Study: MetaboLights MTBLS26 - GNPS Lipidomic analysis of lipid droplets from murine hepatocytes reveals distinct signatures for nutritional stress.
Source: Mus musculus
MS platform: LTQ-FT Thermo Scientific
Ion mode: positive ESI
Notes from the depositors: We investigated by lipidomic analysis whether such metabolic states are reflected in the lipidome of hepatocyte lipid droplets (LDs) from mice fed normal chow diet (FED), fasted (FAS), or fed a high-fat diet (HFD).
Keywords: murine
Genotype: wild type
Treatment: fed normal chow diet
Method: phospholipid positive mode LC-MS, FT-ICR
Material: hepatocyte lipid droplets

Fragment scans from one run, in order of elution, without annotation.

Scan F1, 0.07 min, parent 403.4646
strong (>30%): 334.903
medium (5-30%): 226.913 241.049 267.003 328.983 343.004 345.230 356.883 386.260

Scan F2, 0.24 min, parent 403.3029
strong (>30%): 334.921 356.859 384.859
medium (5-30%): 177.229 329.193 344.865 358.415 362.962 367.717 386.462

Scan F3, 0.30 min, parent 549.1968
strong (>30%): 502.878
medium (5-30%): 313.325 365.138 378.228 413.012 464.737 480.818 488.904 513.061 531.456

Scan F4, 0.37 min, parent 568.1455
strong (>30%): 436.321 549.467 550.316
medium (5-30%): 183.920 311.273 330.964 475.444 496.545 504.496 509.170

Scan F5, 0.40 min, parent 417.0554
strong (>30%): 371.026 398.222 399.076
medium (5-30%): 327.194 335.271 358.189 372.021 385.190 399.798 400.335

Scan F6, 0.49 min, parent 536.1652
strong (>30%): 280.993 502.834 518.768

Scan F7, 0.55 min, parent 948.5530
strong (>30%): 772.506 916.491
medium (5-30%): 318.231 407.052 457.046 754.449 898.410 930.378
weak (<5%): 889.636

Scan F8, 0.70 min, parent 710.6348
strong (>30%): 411.320 437.343 439.333 549.473 577.479
medium (5-30%): 521.412 675.239 692.456 693.374

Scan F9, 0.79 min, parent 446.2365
strong (>30%): 430.011
medium (5-30%): 341.996 387.210 411.325 428.207 429.164

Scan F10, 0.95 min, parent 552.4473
strong (>30%): 366.280 384.276 508.382
medium (5-30%): 288.181 332.365 420.314 464.350 509.150 517.522 534.332

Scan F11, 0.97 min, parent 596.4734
strong (>30%): 226.224 420.412 428.337 552.502
medium (5-30%): 234.242 278.282 366.378 410.225 464.467 508.453

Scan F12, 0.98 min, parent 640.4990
strong (>30%): 341.217 367.267 472.344
medium (5-30%): 226.268 278.187 376.237 508.462 552.508 596.511 623.223

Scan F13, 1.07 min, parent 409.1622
strong (>30%): 267.701 311.665 374.337 391.295 392.286
medium (5-30%): 333.682 346.140 356.422 364.828 390.454

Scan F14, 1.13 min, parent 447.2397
strong (>30%): 430.889
medium (5-30%): 343.031 387.124 388.180 429.154

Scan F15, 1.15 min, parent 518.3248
strong (>30%): 184.057 459.217 500.250

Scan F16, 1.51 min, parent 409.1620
strong (>30%): 289.107 391.246 392.335
medium (5-30%): 281.007 317.158 334.173 363.060 372.934 374.341
weak (<5%): 355.961

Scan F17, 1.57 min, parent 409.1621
strong (>30%): 288.993 374.285 391.296 392.263
medium (5-30%): 253.270 266.187 289.730 341.044 379.226 390.372

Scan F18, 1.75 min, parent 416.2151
strong (>30%): 119.113 120.118
medium (5-30%): 127.120 133.134 295.061 296.048
weak (<5%): 277.938 371.329

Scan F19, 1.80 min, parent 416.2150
strong (>30%): 119.116 120.133
medium (5-30%): 127.164 133.080 295.132 296.119 371.027
weak (<5%): 277.000 278.004

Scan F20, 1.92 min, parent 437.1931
strong (>30%): 303.074 392.105
medium (5-30%): 391.108 419.409 420.315
weak (<5%): 368.941 378.767

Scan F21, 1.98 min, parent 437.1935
strong (>30%): 303.082
medium (5-30%): 390.930 392.089 420.315

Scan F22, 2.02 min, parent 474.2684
strong (>30%): 415.340 429.184 439.121 456.239 456.964
medium (5-30%): 260.813 291.036 416.147 428.258 453.819

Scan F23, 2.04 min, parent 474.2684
strong (>30%): 415.086 427.913 429.181 439.292 456.797
medium (5-30%): 260.911 385.774 387.415 405.859 457.444

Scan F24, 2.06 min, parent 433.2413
strong (>30%): 388.023 416.012
medium (5-30%): 345.002 364.797 375.183 387.058 415.059
weak (<5%): 370.142 372.992

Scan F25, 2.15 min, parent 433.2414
strong (>30%): 388.085 416.143
medium (5-30%): 306.903 343.054 345.122 364.731 387.024 414.817
weak (<5%): 327.087 370.178

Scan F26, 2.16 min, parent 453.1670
strong (>30%): 395.297 435.237
medium (5-30%): 312.857 341.218 384.922 436.410
weak (<5%): 406.820 408.177 434.362

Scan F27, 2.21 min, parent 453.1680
strong (>30%): 395.324 435.351
medium (5-30%): 210.254 227.277 326.993 385.044 407.029 417.393 436.409 444.692

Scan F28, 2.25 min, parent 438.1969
strong (>30%): 303.147 304.105
medium (5-30%): 378.119 391.888 393.141 408.320 420.426 421.436

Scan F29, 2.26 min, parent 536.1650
strong (>30%): 281.009 502.895 518.773

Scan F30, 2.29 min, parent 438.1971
strong (>30%): 303.113 304.069
medium (5-30%): 224.964 391.924 392.897 403.090 420.304 421.228
weak (<5%): 402.261

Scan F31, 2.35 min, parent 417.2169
strong (>30%): 119.098 120.113
medium (5-30%): 121.129 127.140 133.103 296.001 296.998 370.944

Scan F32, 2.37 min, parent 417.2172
strong (>30%): 119.118 120.125
medium (5-30%): 133.038 278.917 296.059 297.007 408.763
weak (<5%): 278.065

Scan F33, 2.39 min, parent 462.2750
strong (>30%): 417.088 444.875
medium (5-30%): 416.141

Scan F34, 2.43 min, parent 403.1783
strong (>30%): 227.037 262.889 334.970 356.951 385.177
medium (5-30%): 252.988 259.108 276.894 343.095 386.230

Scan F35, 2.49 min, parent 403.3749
strong (>30%): 320.716 334.878 345.101 358.055 385.219
medium (5-30%): 226.864 276.985 343.061 356.991 385.952

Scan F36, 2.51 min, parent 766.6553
strong (>30%): 467.363 493.403
medium (5-30%): 577.481 749.517

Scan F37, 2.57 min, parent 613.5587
strong (>30%): 355.115 356.108 356.995 358.068
medium (5-30%): 314.282 476.678 545.977 578.518 596.089 596.733

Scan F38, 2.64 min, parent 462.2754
strong (>30%): 417.062 444.894
medium (5-30%): 416.135

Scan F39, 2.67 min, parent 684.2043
strong (>30%): 340.951 428.958
medium (5-30%): 267.069 281.114 355.040 445.136

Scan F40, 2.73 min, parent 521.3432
strong (>30%): 184.029 503.263
medium (5-30%): 185.057

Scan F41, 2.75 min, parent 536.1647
strong (>30%): 281.087 502.829 518.769
weak (<5%): 298.712

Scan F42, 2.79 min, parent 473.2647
strong (>30%): 404.863 415.187 427.087 428.067 431.176
medium (5-30%): 320.923 322.901 336.727 413.037 455.191

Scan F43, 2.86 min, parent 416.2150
strong (>30%): 119.113 120.126
medium (5-30%): 127.070 133.041 278.101 295.070 295.990

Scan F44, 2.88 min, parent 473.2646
strong (>30%): 336.900 404.872 427.036 428.164 455.307 456.221
medium (5-30%): 311.016 371.270 412.820 428.813

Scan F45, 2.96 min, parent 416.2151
strong (>30%): 119.124 120.128
medium (5-30%): 127.112 133.165 277.962 295.010 296.124
weak (<5%): 371.001 398.232

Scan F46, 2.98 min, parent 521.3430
strong (>30%): 184.084 503.299
medium (5-30%): 185.047

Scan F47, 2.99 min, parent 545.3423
strong (>30%): 184.065 527.300
medium (5-30%): 185.060 526.359

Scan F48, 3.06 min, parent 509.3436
strong (>30%): 491.254
medium (5-30%): 184.067 185.080

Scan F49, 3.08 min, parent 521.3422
strong (>30%): 184.065 503.272
medium (5-30%): 185.067

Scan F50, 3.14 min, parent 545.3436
strong (>30%): 184.071 527.291
medium (5-30%): 185.088 526.318

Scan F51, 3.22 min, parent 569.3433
strong (>30%): 184.039 551.300
medium (5-30%): 185.004 550.292

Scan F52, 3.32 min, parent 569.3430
strong (>30%): 184.060 551.297
medium (5-30%): 185.050 550.275

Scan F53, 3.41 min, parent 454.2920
strong (>30%): 313.172 436.068
medium (5-30%): 437.235

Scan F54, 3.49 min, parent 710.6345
strong (>30%): 411.241 437.282 439.367 549.401 577.583 693.365
medium (5-30%): 435.199 467.524 496.682 652.469

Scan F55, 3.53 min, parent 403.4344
strong (>30%): 283.235 284.276 334.869 385.208
medium (5-30%): 255.286 266.992 277.015 345.205 367.256 386.209

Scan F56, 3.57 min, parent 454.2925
strong (>30%): 313.195 436.090
medium (5-30%): 437.054

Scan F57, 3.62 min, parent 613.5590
strong (>30%): 356.043 357.126 358.074
medium (5-30%): 268.873 355.033 438.367 476.681 554.981 578.462 595.204

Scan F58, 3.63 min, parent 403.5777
strong (>30%): 284.207 334.913 385.273
medium (5-30%): 165.095 267.052 283.286 328.922 356.994 375.324 386.292

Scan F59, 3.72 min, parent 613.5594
strong (>30%): 340.358 355.109 356.037 357.073 358.077
medium (5-30%): 339.231 544.881 578.417 595.667 596.318

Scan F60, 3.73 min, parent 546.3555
strong (>30%): 184.067 528.304 529.259
weak (<5%): 487.319
